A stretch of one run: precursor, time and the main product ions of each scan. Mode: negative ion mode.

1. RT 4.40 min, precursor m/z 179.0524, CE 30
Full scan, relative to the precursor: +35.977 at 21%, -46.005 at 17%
Ion m/z;int [%]
61.9887;100
60.9939;24
59.0134;20

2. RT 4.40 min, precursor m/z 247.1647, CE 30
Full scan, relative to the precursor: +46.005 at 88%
Ion m/z;int [%]
130.0870;100

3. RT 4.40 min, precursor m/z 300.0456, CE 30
Ion m/z;int [%]
130.0892;100
78.9602;100
171.0036;19
59.0146;15

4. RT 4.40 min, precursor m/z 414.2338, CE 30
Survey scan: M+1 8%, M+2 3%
Ion m/z;int [%]
414.2338;100
397.2021;58
130.0885;42
370.2448;28

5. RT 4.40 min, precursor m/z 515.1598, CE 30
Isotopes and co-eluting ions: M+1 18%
Ion m/z;int [%]
455.1373;100
129.0184;43
471.2613;23
441.2173;22
111.0147;20
323.0927;17
193.0684;13
279.0690;8
101.0240;5

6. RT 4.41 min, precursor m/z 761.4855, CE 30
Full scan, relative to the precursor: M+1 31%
Ion m/z;int [%]
176.0920;100
293.1714;9

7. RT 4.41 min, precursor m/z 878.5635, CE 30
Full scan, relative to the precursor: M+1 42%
Ion m/z;int [%]
176.0918;100
293.1690;53
527.3187;9
527.3321;5
410.2408;5

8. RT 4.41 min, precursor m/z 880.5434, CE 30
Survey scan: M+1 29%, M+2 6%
Ion m/z;int [%]
178.0713;100
295.1497;30
176.0913;15
293.1726;14
529.3162;8
177.0935;6

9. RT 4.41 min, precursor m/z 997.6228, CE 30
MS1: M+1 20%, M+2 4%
Ion m/z;int [%]
529.3065;100
295.1494;65
178.0711;58
646.4034;34
176.0991;25
412.2284;23
528.3281;17
295.1593;13
529.3350;9
294.1728;6
646.3727;5

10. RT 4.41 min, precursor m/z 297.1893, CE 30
Ion m/z;int [%]
145.0990;100
57.9762;14

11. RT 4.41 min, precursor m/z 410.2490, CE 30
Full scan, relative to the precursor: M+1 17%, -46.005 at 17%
Ion m/z;int [%]
59.0139;100
176.0876;32
125.0266;23

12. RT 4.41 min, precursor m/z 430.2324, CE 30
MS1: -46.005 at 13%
Ion m/z;int [%]
400.2121;100
430.2367;37
288.0770;26
172.1071;12

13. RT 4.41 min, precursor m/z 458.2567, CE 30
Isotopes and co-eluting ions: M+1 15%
Ion m/z;int [%]
428.2487;100
414.2271;38
414.2432;9

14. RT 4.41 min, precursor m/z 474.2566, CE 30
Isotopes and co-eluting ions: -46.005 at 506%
Ion m/z;int [%]
400.2223;100
474.2563;82
444.2516;66
430.2254;52
130.0878;29
456.2598;27

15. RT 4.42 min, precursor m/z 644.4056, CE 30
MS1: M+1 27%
Ion m/z;int [%]
176.0909;100
59.0138;15

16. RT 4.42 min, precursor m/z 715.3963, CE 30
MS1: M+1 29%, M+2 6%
Ion m/z;int [%]
715.4041;100
685.3871;5
685.4066;4
247.1582;2
130.0902;1

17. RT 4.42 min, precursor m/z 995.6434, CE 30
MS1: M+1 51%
Ion m/z;int [%]
293.1672;100
527.3288;89
176.0932;62
410.2423;33
644.4052;25
527.3087;15
176.1149;13
293.1880;6

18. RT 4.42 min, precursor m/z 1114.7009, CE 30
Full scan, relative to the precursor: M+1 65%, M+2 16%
Ion m/z;int [%]
529.3144;100
646.3947;68
763.4416;37
178.0636;18
295.1599;9
529.2803;8
528.3333;8

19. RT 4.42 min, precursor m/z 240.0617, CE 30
Ion m/z;int [%]
123.0138;100

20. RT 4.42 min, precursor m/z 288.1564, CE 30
Ion m/z;int [%]
130.0886;100
139.0492;35
125.0355;19
123.0205;12
226.0419;10
198.0085;7
154.0615;6
136.0567;6
129.1013;6
97.0421;5

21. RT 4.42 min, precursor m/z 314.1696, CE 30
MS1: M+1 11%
Ion m/z;int [%]
227.1350;100
130.0907;57
240.1783;51
183.1433;45
112.9813;9

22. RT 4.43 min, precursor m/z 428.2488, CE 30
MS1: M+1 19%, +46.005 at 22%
Ion m/z;int [%]
428.2531;100
240.1348;11
384.2691;11
186.1309;7
181.0670;7
116.0726;6
88.0393;5
186.1186;5

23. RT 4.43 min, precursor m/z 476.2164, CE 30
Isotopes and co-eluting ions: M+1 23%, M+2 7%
Ion m/z;int [%]
260.1433;100
154.0215;26
432.1909;9

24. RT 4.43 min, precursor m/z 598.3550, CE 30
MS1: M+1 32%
Ion m/z;int [%]
598.3496;100
247.1681;5
130.0886;1

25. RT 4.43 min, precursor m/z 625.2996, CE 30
Ion m/z;int [%]
156.9912;100

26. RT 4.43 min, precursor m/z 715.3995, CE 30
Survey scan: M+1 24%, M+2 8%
Ion m/z;int [%]
715.3979;100
685.3787;7
685.3611;3

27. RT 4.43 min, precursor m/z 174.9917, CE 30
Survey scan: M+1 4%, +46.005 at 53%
Ion m/z;int [%]
59.0142;100
114.9783;13

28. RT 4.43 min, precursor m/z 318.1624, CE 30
Ion m/z;int [%]
59.0144;100
201.0254;33
157.0338;13

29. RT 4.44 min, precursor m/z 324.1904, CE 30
Ion m/z;int [%]
130.0865;100
209.1295;42

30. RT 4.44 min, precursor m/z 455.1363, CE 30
Ion m/z;int [%]
398.2388;100
129.0208;38
186.1195;23

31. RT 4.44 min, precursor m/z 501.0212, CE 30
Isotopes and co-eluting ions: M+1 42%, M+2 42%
Ion m/z;int [%]
359.0175;100
471.2661;49
471.2833;49
217.0091;44
201.0213;32
216.9966;17
471.2346;16
255.1462;12

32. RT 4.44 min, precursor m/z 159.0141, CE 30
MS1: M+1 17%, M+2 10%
Ion m/z;int [%]
59.0150;100

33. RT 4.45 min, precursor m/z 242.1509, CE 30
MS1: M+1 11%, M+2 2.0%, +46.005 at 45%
Ion m/z;int [%]
171.1166;100
100.0401;17

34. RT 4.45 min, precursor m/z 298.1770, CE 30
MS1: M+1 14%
Ion m/z;int [%]
212.1408;100
141.1032;61
298.1794;59

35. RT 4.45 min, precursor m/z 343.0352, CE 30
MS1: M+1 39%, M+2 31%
Ion m/z;int [%]
201.0224;100
59.0145;53
157.0344;22

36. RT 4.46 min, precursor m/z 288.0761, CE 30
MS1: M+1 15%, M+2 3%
Ion m/z;int [%]
130.0878;100
139.0481;10
226.0492;7
125.0378;6
224.0225;5
59.0162;5
141.0313;5
97.0394;4
137.0332;4

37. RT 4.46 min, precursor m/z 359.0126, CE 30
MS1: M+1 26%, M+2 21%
Ion m/z;int [%]
217.0050;100
201.0258;32
59.0143;29
173.0134;17

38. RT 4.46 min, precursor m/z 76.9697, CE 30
Ion m/z;int [%]
59.9674;100

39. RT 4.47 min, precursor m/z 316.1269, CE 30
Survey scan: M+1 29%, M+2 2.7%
Ion m/z;int [%]
59.0141;100

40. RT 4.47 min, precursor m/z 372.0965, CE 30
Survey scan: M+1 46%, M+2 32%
Ion m/z;int [%]
212.0754;100
159.0108;8

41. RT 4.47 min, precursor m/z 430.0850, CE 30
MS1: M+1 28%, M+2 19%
Ion m/z;int [%]
288.0794;100
272.1085;17
295.1341;14
130.0917;14
217.0001;6

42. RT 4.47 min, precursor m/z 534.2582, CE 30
Ion m/z;int [%]
534.2657;100
164.0410;21
396.2559;8
216.9950;6

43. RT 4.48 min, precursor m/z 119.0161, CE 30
Ion m/z;int [%]
59.0149;100

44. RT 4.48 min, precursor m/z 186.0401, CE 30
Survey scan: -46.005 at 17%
Ion m/z;int [%]
80.0470;100

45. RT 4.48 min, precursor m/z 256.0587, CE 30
Ion m/z;int [%]
59.0145;100

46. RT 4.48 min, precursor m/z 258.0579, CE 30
Ion m/z;int [%]
59.0144;100

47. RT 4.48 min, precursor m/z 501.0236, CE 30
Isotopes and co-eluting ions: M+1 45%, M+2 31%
Ion m/z;int [%]
217.0052;100
359.0204;83
201.0290;17
457.2371;10
201.0207;10

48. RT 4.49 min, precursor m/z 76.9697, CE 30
Ion m/z;int [%]
59.9689;100
76.9670;17

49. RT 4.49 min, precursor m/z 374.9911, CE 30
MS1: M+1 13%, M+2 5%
Ion m/z;int [%]
217.0023;100
173.0118;15
59.0148;9
156.9819;4

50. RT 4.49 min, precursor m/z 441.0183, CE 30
Ion m/z;int [%]
217.0049;100
201.0271;61
341.0074;27
173.0139;8
59.0140;5

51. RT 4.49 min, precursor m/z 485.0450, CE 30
Ion m/z;int [%]
201.0279;100
343.0382;96
441.2565;62
201.0182;21

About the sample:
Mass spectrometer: ABI Sciex 6600 TripleTOF
Study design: Two symbiotic corals, the stony coral Galaxea fascicularis and the soft coral Clavularia inflata, were exposed to acute heat stress (33 °C for 72 h) or kept at 27 °C. Whole holobiont metabolomes were compared to identify lineage-specific thermal responses.
Method: HILIC, negative mode
Run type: pooled QC
Sample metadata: sample source: holobiont; material: Holobiont; chromatography: HILIC; ACQUITY UPLC BEH Amide (100 x 2.1mm,1.7um)
Dataset: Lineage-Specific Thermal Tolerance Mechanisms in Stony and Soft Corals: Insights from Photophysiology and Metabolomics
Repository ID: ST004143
